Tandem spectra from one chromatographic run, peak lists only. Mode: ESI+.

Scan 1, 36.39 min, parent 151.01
strong (>30%): 68.9522 100.0244 105.0034 118.0350 123.0139 128.0193
medium (5-30%): 68.9822 86.9927 89.0597 113.9638 131.9743 146.0299
weak (<5%): 56.9651 64.9274 72.9372 90.9477 91.0542 109.0649 123.0404 141.0509

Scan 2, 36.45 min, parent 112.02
strong (>30%): 56.9651
medium (5-30%): 58.9611 59.9305 61.0399 69.0700 70.0734 77.0128 86.0181
weak (<5%): 55.0546 56.0579 57.0451 79.0180 89.0021 95.0127 98.0072 107.0124

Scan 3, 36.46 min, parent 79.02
strong (>30%): 56.9651 63.9980 79.0212
medium (5-30%): 61.0109 62.0187
weak (<5%): 61.0399 62.9901

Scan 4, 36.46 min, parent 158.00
strong (>30%): 97.0077 125.0026
medium (5-30%): 56.9651 78.9971 106.9920 120.0237
weak (<5%): 58.0654 70.0652 84.9597 102.0914 114.0297 130.0081 148.0186

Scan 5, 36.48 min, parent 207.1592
strong (>30%): 57.0702 89.0597
medium (5-30%): 53.0026 55.0546 56.9651 83.0855 101.0961 107.0703 133.0860
weak (<5%): 130.0862 151.0964

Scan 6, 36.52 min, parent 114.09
strong (>30%): 71.0292 80.0344 114.0914
medium (5-30%): 86.0600 91.0574 100.0243
weak (<5%): 58.9981 62.0240 63.9288 69.0336 69.0700 77.0083 80.9313 86.0713 89.0396 91.0012 94.0451

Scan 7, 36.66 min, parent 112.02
strong (>30%): 56.9651
medium (5-30%): 58.9611 59.9306 61.0399 69.0700 70.0733 77.0128 86.0181 98.0073
weak (<5%): 74.9753 89.0020 95.0240

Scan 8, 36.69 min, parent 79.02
strong (>30%): 56.9651 63.9979 79.0212
medium (5-30%): 61.0109 61.0399 62.0187
weak (<5%): 62.9901

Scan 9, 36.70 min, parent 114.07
strong (>30%): 71.0292 80.0344 114.0663
medium (5-30%): 86.0600 91.0012 91.0574 100.0244
weak (<5%): 58.9981 62.0240 63.9288 69.0336 69.0700 77.0084 79.0542 80.9314 82.0138 86.0713 89.0397 94.0451

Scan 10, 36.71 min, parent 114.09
strong (>30%): 71.0292 80.0344 114.0914
medium (5-30%): 86.0600 91.0574 100.0244
weak (<5%): 62.0240 63.9288 68.0496 69.0336 69.0700 77.0083 80.9314 86.0712 89.0397 91.0012 94.0452

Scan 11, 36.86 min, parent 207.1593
strong (>30%): 57.0702 89.0597
medium (5-30%): 53.0026 55.0546 56.9651 83.0855 101.0961 107.0703 151.0968
weak (<5%): 59.0494 73.0648 130.0864 133.0860

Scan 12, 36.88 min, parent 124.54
strong (>30%): 60.9579
medium (5-30%): 56.9651 81.0144 90.0196 96.0682 97.0761
weak (<5%): 59.9612 78.9682 95.0604 96.0443

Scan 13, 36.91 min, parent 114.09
strong (>30%): 71.0292 80.0344 114.0914
medium (5-30%): 86.0601 91.0574 100.0244
weak (<5%): 55.0546 58.9981 62.0241 68.0496 69.0336 69.0700 77.0084 79.0543 80.9313 86.0713 89.0397 91.0012 94.0451 104.0819

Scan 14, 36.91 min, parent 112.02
strong (>30%): 56.9651
medium (5-30%): 56.0579 59.9305 61.0399 69.0699 70.0734 77.0128 86.0180 98.0073
weak (<5%): 53.0025 55.0546 57.0450 58.9611 71.9519 95.0127 95.0238

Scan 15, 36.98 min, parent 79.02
strong (>30%): 56.9651 63.9979 79.0212
medium (5-30%): 61.0109 61.0399 62.0187
weak (<5%): 62.9901

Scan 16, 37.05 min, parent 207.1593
strong (>30%): 57.0702 89.0597
medium (5-30%): 53.0025 55.0546 83.0855 101.0961 107.0703
weak (<5%): 56.9650 133.0861

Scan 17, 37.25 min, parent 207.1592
strong (>30%): 57.0702 89.0597
medium (5-30%): 53.0026 55.0546 83.0855 101.0961 107.0704
weak (<5%): 56.9650 73.0648 133.0858

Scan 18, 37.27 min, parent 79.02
strong (>30%): 56.9651 63.9980 79.0212
medium (5-30%): 61.0109 62.0187
weak (<5%): 61.0399 62.9901

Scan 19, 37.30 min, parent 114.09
strong (>30%): 71.0291 80.0343 114.0914
medium (5-30%): 62.0240 86.0600 91.0574 100.0243
weak (<5%): 58.9980 68.0496 69.0336 69.0699 77.0083 79.0542 80.9313 86.0712 89.0396 91.0011 94.0450 95.0189 96.0807 104.0819

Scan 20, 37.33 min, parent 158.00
strong (>30%): 97.0077 125.0026
medium (5-30%): 56.9651 78.9970 106.9919 120.0236
weak (<5%): 57.0701 68.9972 70.0651 102.0913 148.0186

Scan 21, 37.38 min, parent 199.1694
strong (>30%): 69.0700 111.1169
medium (5-30%): 53.0026 55.0546 97.0076
weak (<5%): 57.0703 71.0492 83.0855 125.0027

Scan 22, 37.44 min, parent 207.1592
strong (>30%): 57.0702 89.0597
medium (5-30%): 53.0026 55.0546 83.0854 101.0961 107.0703 133.0860
weak (<5%): 56.9651 73.0648

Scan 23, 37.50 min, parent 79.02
strong (>30%): 56.9651 63.9980 79.0213
medium (5-30%): 61.0109 62.0188
weak (<5%): 61.0399 62.9901

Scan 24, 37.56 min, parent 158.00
strong (>30%): 97.0076 125.0026
medium (5-30%): 56.9651 78.9970 106.9919 120.0236
weak (<5%): 57.0702 70.0652 148.0187

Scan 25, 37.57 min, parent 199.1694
strong (>30%): 69.0700 111.1169
medium (5-30%): 53.0026 55.0546 97.0077
weak (<5%): 57.0702 71.0492 83.0855 125.0026

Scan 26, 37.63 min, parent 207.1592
strong (>30%): 57.0702 89.0597
medium (5-30%): 53.0026 55.0546 56.9650 83.0855 101.0960 107.0703 133.0860
weak (<5%): 73.0648

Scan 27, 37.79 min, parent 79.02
strong (>30%): 56.9651 63.9979 79.0212
medium (5-30%): 61.0109 61.0399 62.0187
weak (<5%): 62.9902 74.9753

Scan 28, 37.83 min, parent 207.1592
strong (>30%): 57.0702 89.0597
medium (5-30%): 53.0026 55.0546 56.9650 101.0961 107.0704 133.0861
weak (<5%): 83.0855

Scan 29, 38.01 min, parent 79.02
strong (>30%): 56.9651 63.9979 79.0212
medium (5-30%): 61.0109 61.0399 62.0187
weak (<5%): 62.9901

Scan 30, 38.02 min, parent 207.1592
strong (>30%): 55.0546 57.0702 89.0597
medium (5-30%): 53.0026 101.0962 107.0703 133.0861
weak (<5%): 56.9650 59.0494 83.0855

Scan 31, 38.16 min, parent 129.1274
strong (>30%): 55.0546 69.0700
medium (5-30%): 53.0026 55.9348 56.9651 57.0702 59.0495 68.9972 71.0857 73.0648 83.0604 83.0855 84.0444 111.1169
weak (<5%): 56.0498 70.9419 84.0807 85.1012

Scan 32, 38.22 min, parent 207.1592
strong (>30%): 57.0702 89.0597
medium (5-30%): 55.0546 56.9650 83.0854 101.0961 107.0702 133.0860
weak (<5%): 53.0025 59.0494 130.0862

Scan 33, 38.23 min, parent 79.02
strong (>30%): 56.9651 63.9979 79.0212
medium (5-30%): 61.0109 61.0399 62.0187
weak (<5%): 62.9901 74.9754

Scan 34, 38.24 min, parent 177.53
strong (>30%): 55.9347 56.9651
medium (5-30%): 68.9972 71.9293 71.9520 72.9371 74.9754 90.9477 125.9610 146.9613
weak (<5%): 55.0182 56.9351 92.9859 97.9913 108.9582 116.0019 120.0072 128.9507 133.0172 153.9560 162.9915

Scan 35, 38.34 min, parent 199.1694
strong (>30%): 69.0700 111.1169
medium (5-30%): 53.0026 55.0546 97.0077
weak (<5%): 57.0702 71.0492 83.0856 125.0026

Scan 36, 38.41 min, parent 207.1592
strong (>30%): 57.0702 89.0597
medium (5-30%): 53.0025 55.0546 56.9651 83.0855 101.0961 107.0704 133.0858
weak (<5%): 73.0647

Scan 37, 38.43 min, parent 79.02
strong (>30%): 56.9651 63.9979 79.0212
medium (5-30%): 61.0109 61.0399 62.0187
weak (<5%): 62.9902 74.9754

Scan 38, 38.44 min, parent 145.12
strong (>30%): 56.9651 62.9293 121.9662
medium (5-30%): 53.0026 55.0546 60.9579 71.9520 84.9598
weak (<5%): 57.0702 68.9972 71.0492 73.0648 81.0698 85.0284 85.9630 97.0075 99.0440 102.9702 103.9555 109.1010 120.9809 127.1116

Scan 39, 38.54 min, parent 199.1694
strong (>30%): 69.0700 111.1169
medium (5-30%): 53.0026 55.0546 97.0077
weak (<5%): 57.0702 71.0492 83.0856 125.0026

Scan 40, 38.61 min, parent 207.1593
strong (>30%): 55.0546 57.0702 89.0597
medium (5-30%): 53.0026 83.0855 101.0961 107.0703 133.0858
weak (<5%): 59.0494 151.0966

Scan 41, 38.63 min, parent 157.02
strong (>30%): 56.9651
medium (5-30%): 53.9394 68.9972 70.9419 74.9754
weak (<5%): 55.0182 55.0546 57.9351 69.0700 69.9341 71.9519 74.9309 74.9375 84.9596 88.9523 92.9482 97.9913 106.9630 110.9588 111.0553 115.9641 116.0019 123.9655 126.9555 144.9660

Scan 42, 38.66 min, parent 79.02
strong (>30%): 56.9651 63.9979 79.0212
medium (5-30%): 61.0109 61.0398 62.0187
weak (<5%): 62.9901 74.9753

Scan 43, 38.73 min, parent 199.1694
strong (>30%): 69.0700 111.1169
medium (5-30%): 53.0026 55.0546
weak (<5%): 57.0703 71.0492 83.0855 97.0077 125.0026

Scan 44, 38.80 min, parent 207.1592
strong (>30%): 57.0702 89.0597
medium (5-30%): 53.0025 55.0546 83.0856 101.0961 107.0704
weak (<5%): 56.9650 59.0494 73.0648 133.0858 151.0967

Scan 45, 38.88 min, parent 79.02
strong (>30%): 56.9651 63.9979 79.0212
medium (5-30%): 61.0109 61.0399 62.0187
weak (<5%): 62.9901 74.9753

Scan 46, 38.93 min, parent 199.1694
strong (>30%): 69.0700 111.1169
medium (5-30%): 53.0026 55.0546
weak (<5%): 57.0702 71.0493 83.0855 97.0077 125.0027

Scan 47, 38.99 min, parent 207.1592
strong (>30%): 55.0546 57.0702 89.0597
medium (5-30%): 53.0026 83.0855 101.0962 107.0702 133.0860
weak (<5%): 56.9651 59.0494 71.9520 73.0648

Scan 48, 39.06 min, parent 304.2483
strong (>30%): 69.0700 111.1169
medium (5-30%): 53.0026 55.0546
weak (<5%): 57.0702 71.0492 72.9372 83.0855 90.9477

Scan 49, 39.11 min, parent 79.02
strong (>30%): 56.9651 63.9979 79.0212
medium (5-30%): 61.0109 61.0399 62.0187
weak (<5%): 62.9901 74.9753

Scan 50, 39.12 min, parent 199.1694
strong (>30%): 69.0700 111.1169
medium (5-30%): 53.0026 55.0546 97.0077
weak (<5%): 71.0492 83.0856

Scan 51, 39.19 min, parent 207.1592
strong (>30%): 57.0702 89.0597
medium (5-30%): 53.0025 55.0546 101.0961 107.0702 133.0858
weak (<5%): 59.0494 73.0648 83.0854

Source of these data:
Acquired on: Q Exactive
Study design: Reference metabolite standards were measured by pHILIC and HILIC LC-MS and MS/MS for metabolite identification. Standards were split into three mixtures to limit solubility, co-elution and isomer problems.
Material: metabolite standard mixture 2 (amino acids, organic acids, sugars, lactones, carnitine, choline)
Run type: standard
Method: MS/MS fragmentation, positive mode
Data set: Glasgow Polyomics Metabolite Standards (mainly amino acid, sugar, nucleotide, and TCA cycle metabolism) measured with pHILIC and HILIC gradients
Tags: Metabolite Standards, Reference Compounds, Amino acids, Sugars, TCA cycle intermediates, pHILIC
